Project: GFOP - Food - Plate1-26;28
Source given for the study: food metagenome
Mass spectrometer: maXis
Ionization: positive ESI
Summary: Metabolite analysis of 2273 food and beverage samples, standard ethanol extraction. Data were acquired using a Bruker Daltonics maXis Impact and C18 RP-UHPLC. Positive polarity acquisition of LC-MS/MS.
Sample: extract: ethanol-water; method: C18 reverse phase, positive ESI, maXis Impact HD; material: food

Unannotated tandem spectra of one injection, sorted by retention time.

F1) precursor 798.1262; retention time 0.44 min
160.0748:100 177.1011:22 622.0287:21 161.0778:10 623.0308:3 178.1047:3

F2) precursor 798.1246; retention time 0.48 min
160.0748:100 177.1009:27 622.0283:20 161.0786:13 623.0276:3 203.0512:2

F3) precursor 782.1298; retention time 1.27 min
144.0798:100 161.1058:30 622.0270:21 145.0818:11 623.0348:5 162.1066:4

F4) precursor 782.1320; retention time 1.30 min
144.0796:100 622.0295:28 161.1058:24 145.0824:15 623.0310:3 162.1101:3 143.0704:3

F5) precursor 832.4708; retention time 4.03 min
814.4598:100 754.4370:76 815.4612:47 755.4415:42 592.3857:36 574.3768:21 634.3929:16 816.4695:16 756.4448:14 575.3777:11 593.3886:11 635.3929:9 545.3466:9 435.2758:7 255.2094:6 546.3532:4 817.4663:4

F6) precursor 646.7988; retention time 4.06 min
535.7609:100 536.2628:64 526.7549:57 646.7971:51 616.7883:48 617.2891:37 457.2061:35 565.7717:27 527.2570:26 457.7057:21 556.7662:20 536.7631:19 566.2740:18 527.7595:15 617.7931:13 512.2433:13 592.3841:11 145.0473:9 458.2097:9 566.7736:7 512.7428:7 557.2695:7 430.3319:6 537.2639:5 127.0367:5 161.1312:5 383.1745:5 593.3922:4

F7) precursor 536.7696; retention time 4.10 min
457.2057:100 527.7622:66 457.7093:55 528.2646:30 161.1326:23 458.2076:19 536.7678:15 528.7695:15 414.3362:9 432.3470:9 147.1189:7 458.7140:6 529.2732:6 456.1921:5 519.2484:5 479.1353:5 163.0594:5 255.2078:5 499.2561:5 149.0924:5

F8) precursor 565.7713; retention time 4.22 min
535.7599:100 536.2607:49 526.7553:40 457.2070:37 565.7709:30 536.7653:23 527.2595:18 457.7068:15 512.2447:11 556.7676:9 458.2079:8 121.0639:7 145.0500:6 527.7535:6 512.7468:5 163.0605:5 557.2673:4 458.7254:4 273.2257:4 255.2090:3 147.0789:3 517.7570:3 120.0831:3 430.3269:3 161.0970:3 161.1242:3 518.2452:3 179.1058:3

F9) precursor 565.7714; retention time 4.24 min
535.7598:100 536.2633:60 457.2038:46 526.7545:32 565.7663:25 527.2561:22 536.7653:22 457.7062:14 556.7674:11 430.3267:9 121.0645:8 527.7531:8 161.1275:6 456.1928:6 557.2600:5 512.7424:5 458.2136:5 161.0929:5 512.2499:5 460.7350:4 97.0261:4 273.2165:4 412.3229:4 537.2648:4 135.0777:4

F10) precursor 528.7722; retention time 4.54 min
528.7719:100 519.7659:10 457.2002:8 520.2641:7 416.3523:4 457.7098:3 520.7612:3 161.1313:2 479.1323:2 147.1141:2 121.0991:2 255.2064:2 462.7520:2 458.2088:2 126.1288:2 163.0582:2

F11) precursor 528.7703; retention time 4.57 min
528.7712:100 520.2650:17 519.7564:10 457.7078:8 457.2044:6 416.3516:6 255.2082:5 124.1105:4 161.1311:4 147.1194:3

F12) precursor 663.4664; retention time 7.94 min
663.4642:100 521.3880:5

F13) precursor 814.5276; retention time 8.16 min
184.0723:100 814.5286:19 185.0623:4

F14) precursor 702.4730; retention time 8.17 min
184.0722:100 702.4662:13 185.0756:10 643.9932:4

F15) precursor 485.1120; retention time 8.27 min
485.1126:100 225.0425:5

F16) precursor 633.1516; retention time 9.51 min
633.1495:100 357.0646:6 355.0671:6 225.0613:5 301.0615:3 299.0614:3 361.0218:2

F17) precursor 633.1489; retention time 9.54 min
633.1503:100 357.0677:7 300.0639:4 223.0628:4 355.0700:4 356.0684:4 283.0526:3 80.9465:3

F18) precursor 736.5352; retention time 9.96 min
736.5350:100 184.0724:2

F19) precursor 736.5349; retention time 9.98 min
736.5346:100 184.0742:2 284.8119:2 482.2915:1

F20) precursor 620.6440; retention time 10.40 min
540.0052:100 477.9894:42 558.0150:34 455.9869:24 475.9916:23 393.9691:21 413.9751:16 415.9719:16 541.0098:14 331.9551:9 351.9631:8 618.9370:8 284.8108:7 618.4307:6 353.9555:6 559.0170:6 333.9457:6 289.9417:5 478.9926:5 411.9798:5 457.9782:4 291.9362:4 391.9746:4 245.9348:4 395.9669:3 125.9891:3 269.9334:3 287.9406:3

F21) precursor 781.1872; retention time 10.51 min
781.1882:100 184.0721:15 284.8036:6 342.7697:6 355.0721:5

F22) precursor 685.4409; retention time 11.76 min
685.4371:100 216.9195:5 682.8022:3

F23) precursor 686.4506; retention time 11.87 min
686.4522:100 671.1113:7 226.9522:7 158.9632:5 670.7808:5 671.7930:4 216.9164:4 671.4457:4 90.9771:4

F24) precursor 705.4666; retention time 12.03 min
705.4644:100 226.9497:21 158.9615:9 294.9380:7 690.4692:7 690.1406:7
